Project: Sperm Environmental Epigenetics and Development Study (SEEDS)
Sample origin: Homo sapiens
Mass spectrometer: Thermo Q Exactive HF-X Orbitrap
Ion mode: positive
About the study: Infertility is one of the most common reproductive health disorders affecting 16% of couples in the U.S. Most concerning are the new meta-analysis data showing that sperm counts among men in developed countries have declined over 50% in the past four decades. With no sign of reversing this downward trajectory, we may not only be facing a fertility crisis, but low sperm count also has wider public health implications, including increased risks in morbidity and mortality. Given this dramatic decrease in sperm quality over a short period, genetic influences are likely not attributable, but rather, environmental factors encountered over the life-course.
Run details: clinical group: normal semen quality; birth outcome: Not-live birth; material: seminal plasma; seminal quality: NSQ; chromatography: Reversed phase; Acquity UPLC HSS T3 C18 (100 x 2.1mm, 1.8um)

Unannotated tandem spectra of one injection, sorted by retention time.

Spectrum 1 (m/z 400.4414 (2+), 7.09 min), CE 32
58.1096 / 55
110.0708 / 62
120.8832 / 58
154.0765 / 51
202.8758 / 100
218.8678 / 72
226.6872 / 51
230.4668 / 54
302.8065 / 86
361.4129 / 71
628.9456 / 70
742.2522 / 61

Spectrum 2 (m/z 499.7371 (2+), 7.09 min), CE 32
70.0650 / 13
72.0808 / 10
84.0809 / 6
86.0963 / 6
110.0713 / 11
120.0818 / 10
129.1026 / 6
201.1239 / 8
386.1765 / 10
449.2118 / 10
472.2267 / 6
491.2234 / 6
499.7376 / 100
593.9899 / 10

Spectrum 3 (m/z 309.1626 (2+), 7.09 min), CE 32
94.4581 / 23
104.7105 / 26
110.0715 / 70
134.0602 / 100
190.8722 / 60
199.0267 / 25
208.8838 / 90
218.8683 / 77
236.8816 / 41
249.0978 / 33
262.8936 / 51
267.1034 / 37
302.7895 / 40

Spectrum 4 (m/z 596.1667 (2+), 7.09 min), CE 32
84.0447 / 40
84.0810 / 25
86.0966 / 52
110.0715 / 88
129.1022 / 35
136.0759 / 36
223.1087 / 57
245.0754 / 18
251.1004 / 19
462.2963 / 64
463.2991 / 27
577.3237 / 17
596.1639 / 100
1169.3643 / 23

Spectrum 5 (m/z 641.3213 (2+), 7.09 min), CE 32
101.0710 / 39
110.0713 / 100
129.1026 / 43
132.1027 / 24
136.0753 / 24
201.1238 / 56
576.7702 / 21
577.2747 / 32
583.2906 / 35
630.8000 / 49
632.3023 / 27
772.4052 / 38
772.7466 / 28
773.0719 / 22

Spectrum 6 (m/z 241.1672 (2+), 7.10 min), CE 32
81.0698 / 30
84.0808 / 31
166.1233 / 28
174.1208 / 30
183.9127 / 79
188.1169 / 56
201.1619 / 24
201.9233 / 26
223.1572 / 100
223.6598 / 22
227.0193 / 40
227.9390 / 34
229.0014 / 45
232.1635 / 26

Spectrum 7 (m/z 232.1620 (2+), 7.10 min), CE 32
55.0544 / 40
84.0808 / 63
85.0286 / 68
143.0697 / 40
165.1144 / 33
174.1215 / 45
183.9121 / 88
188.1179 / 100
199.9436 / 33
201.1622 / 37
214.1549 / 37
217.9534 / 44
223.1552 / 83
391.2556 / 34

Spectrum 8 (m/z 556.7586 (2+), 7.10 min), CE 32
84.0446 / 42
84.0809 / 43
86.0964 / 54
101.0707 / 26
110.0711 / 100
111.0739 / 14
120.0811 / 26
129.1029 / 43
136.0767 / 41
155.0834 / 18
201.1231 / 20
398.1029 / 14
462.2928 / 22
805.3123 / 15

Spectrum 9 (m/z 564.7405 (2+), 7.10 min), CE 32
84.0445 / 10
86.0964 / 14
110.0714 / 79
136.0775 / 6
213.0989 / 9
426.2570 / 9
442.2735 / 8
443.2731 / 55
444.2775 / 17
461.2839 / 14
462.2962 / 100
528.2900 / 8
546.2996 / 70
547.3096 / 20

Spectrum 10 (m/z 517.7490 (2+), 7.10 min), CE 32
115.0504 / 45
157.0612 / 47
159.0921 / 25
185.0559 / 35
188.0706 / 69
202.0824 / 100
205.0974 / 46
500.2325 / 26
508.7452 / 48
509.2407 / 56
603.3262 / 69
732.3693 / 45
833.4149 / 75
834.4194 / 27

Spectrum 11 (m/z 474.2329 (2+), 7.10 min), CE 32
84.0445 / 51
87.0554 / 75
88.0394 / 49
143.0818 / 51
171.0762 / 54
188.0712 / 100
188.1046 / 78
205.0971 / 57
216.0981 / 65
442.7166 / 47
465.2278 / 90
465.7237 / 76
603.3250 / 89
732.3688 / 97

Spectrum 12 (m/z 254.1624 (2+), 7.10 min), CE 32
55.0546 / 7
72.0809 / 10
81.0700 / 100
97.0762 / 7
99.0805 / 69
114.1027 / 95
161.1198 / 6
196.1198 / 6
234.1470 / 7
236.1530 / 11
288.1956 / 43
289.1974 / 6
347.2443 / 32
348.2462 / 6

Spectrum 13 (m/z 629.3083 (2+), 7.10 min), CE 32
110.0711 / 5
130.0495 / 5
147.0766 / 5
181.0611 / 7
217.0819 / 20
245.0769 / 31
358.1609 / 11
507.2753 / 5
620.7984 / 6
629.3087 / 100
688.3028 / 9
787.3693 / 13
788.3768 / 4
900.4531 / 11

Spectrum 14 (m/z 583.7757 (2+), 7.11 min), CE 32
84.0443 / 34
84.0806 / 39
86.0965 / 91
110.0713 / 100
129.1019 / 38
156.0766 / 39
186.1239 / 69
212.1398 / 58
240.1357 / 34
561.7803 / 84
562.2816 / 43
768.4052 / 53
768.9049 / 48
883.4178 / 32

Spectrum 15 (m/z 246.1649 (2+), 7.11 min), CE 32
81.0699 / 11
85.0285 / 10
114.1025 / 16
165.9025 / 10
183.9122 / 100
185.9281 / 14
199.9435 / 35
201.9225 / 25
203.9385 / 15
213.9590 / 36
215.1648 / 13
217.9537 / 55
231.9683 / 26
237.1600 / 31

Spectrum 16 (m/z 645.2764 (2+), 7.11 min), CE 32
101.0712 / 16
110.0717 / 62
129.1028 / 28
130.0503 / 28
136.0767 / 17
147.0766 / 28
201.1234 / 38
245.0780 / 22
563.2379 / 18
572.2420 / 27
572.7406 / 17
593.7648 / 100
594.2613 / 52
636.7684 / 23

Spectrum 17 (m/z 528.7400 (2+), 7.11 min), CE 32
84.0443 / 3
86.0966 / 7
110.0714 / 8
112.0871 / 4
188.0706 / 4
201.1237 / 3
202.0820 / 3
379.1560 / 4
415.1935 / 8
424.2733 / 4
435.7014 / 13
436.1991 / 3
500.2747 / 3
528.7408 / 100

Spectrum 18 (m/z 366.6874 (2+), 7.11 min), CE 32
70.0652 / 19
84.0445 / 26
86.0965 / 29
112.0870 / 19
115.0866 / 14
130.0655 / 33
146.0602 / 19
159.0918 / 66
188.0706 / 100
205.0973 / 30
334.6793 / 31
397.1828 / 50
482.2721 / 22
510.2675 / 30

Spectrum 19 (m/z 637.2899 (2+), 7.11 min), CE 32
101.0712 / 27
102.0558 / 18
110.0715 / 100
129.0660 / 9
129.1018 / 19
130.0498 / 99
136.0754 / 13
147.0766 / 89
202.0822 / 13
237.1293 / 10
462.2982 / 56
463.2972 / 30
508.2982 / 13
770.3721 / 10

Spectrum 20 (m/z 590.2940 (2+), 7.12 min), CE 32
84.0445 / 67
84.0810 / 42
86.0965 / 100
101.0710 / 29
102.0552 / 24
110.0713 / 94
120.0809 / 23
129.1021 / 61
136.0748 / 30
159.0768 / 25
223.1436 / 30
590.2896 / 59
668.6578 / 20
722.4089 / 30

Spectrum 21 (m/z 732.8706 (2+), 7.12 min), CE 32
112.0871 / 58
115.0867 / 59
195.0768 / 44
213.0871 / 41
225.1711 / 41
231.0978 / 48
241.0819 / 98
251.1137 / 54
380.1563 / 74
415.1932 / 100
474.2844 / 43
546.2895 / 77
603.3254 / 88
714.3566 / 68

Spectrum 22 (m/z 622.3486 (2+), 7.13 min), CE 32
86.0965 / 100
101.0710 / 42
110.0714 / 89
120.0811 / 26
126.0555 / 18
129.1022 / 35
132.1021 / 19
136.0754 / 22
138.0550 / 14
144.0652 / 12
185.1647 / 18
186.0767 / 18
201.1235 / 41
274.0895 / 20

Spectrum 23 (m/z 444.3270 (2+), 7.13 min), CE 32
81.0699 / 36
84.0812 / 38
86.0965 / 36
112.1121 / 58
130.0653 / 95
143.0718 / 50
159.0929 / 87
188.0703 / 75
328.6252 / 34
422.1548 / 100
422.6588 / 42
435.3227 / 61
444.3266 / 64
537.4429 / 39

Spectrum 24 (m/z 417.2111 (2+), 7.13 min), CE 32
74.0601 / 89
84.0444 / 46
102.0550 / 23
140.0701 / 33
168.0655 / 24
185.0921 / 21
188.0708 / 54
203.1028 / 100
205.0974 / 26
231.0970 / 48
417.2169 / 22
603.3247 / 87
604.3274 / 21
732.3709 / 23

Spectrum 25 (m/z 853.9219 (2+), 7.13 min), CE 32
129.1021 / 8
187.1440 / 8
197.1297 / 7
308.1609 / 7
326.1710 / 18
393.2499 / 6
411.2604 / 8
421.2447 / 7
570.2963 / 7
634.7977 / 35
635.2975 / 18
853.9147 / 100
1268.5658 / 34
1269.5759 / 17

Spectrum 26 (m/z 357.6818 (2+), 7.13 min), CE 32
70.0653 / 22
84.0445 / 13
86.0965 / 27
112.0870 / 18
115.0866 / 14
130.0654 / 30
146.0602 / 20
159.0918 / 66
188.0706 / 100
205.0972 / 24
334.6790 / 26
397.1830 / 52
482.2732 / 23
510.2674 / 23

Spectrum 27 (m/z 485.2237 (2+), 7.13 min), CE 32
70.0651 / 4
86.0964 / 4
110.0716 / 3
159.0925 / 3
188.0701 / 3
201.1246 / 4
335.6416 / 4
392.1828 / 16
392.6863 / 3
476.7096 / 3
485.2236 / 100
565.6557 / 2
761.3843 / 3
947.4557 / 4

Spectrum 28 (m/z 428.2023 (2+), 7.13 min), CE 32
70.0653 / 5
84.0446 / 5
112.0869 / 4
203.1027 / 8
231.0982 / 7
251.1131 / 5
269.1252 / 4
335.1620 / 6
406.1838 / 5
428.2016 / 100
603.3206 / 5
647.3278 / 4
833.4130 / 17
834.4193 / 6

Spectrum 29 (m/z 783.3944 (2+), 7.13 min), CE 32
129.1023 / 81
130.0861 / 44
136.0757 / 58
147.0765 / 37
185.0911 / 32
226.1190 / 35
243.1445 / 38
244.0922 / 50
245.0765 / 39
389.2120 / 41
503.2528 / 47
666.3204 / 100
765.3881 / 65
878.4724 / 43

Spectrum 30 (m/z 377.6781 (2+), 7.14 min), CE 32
70.0651 / 28
84.0443 / 23
86.0965 / 49
101.0712 / 20
112.0865 / 27
130.0648 / 28
188.0708 / 32
241.0872 / 17
243.0878 / 42
334.6264 / 28
377.6795 / 100
415.1951 / 19
732.3800 / 64
733.3798 / 18
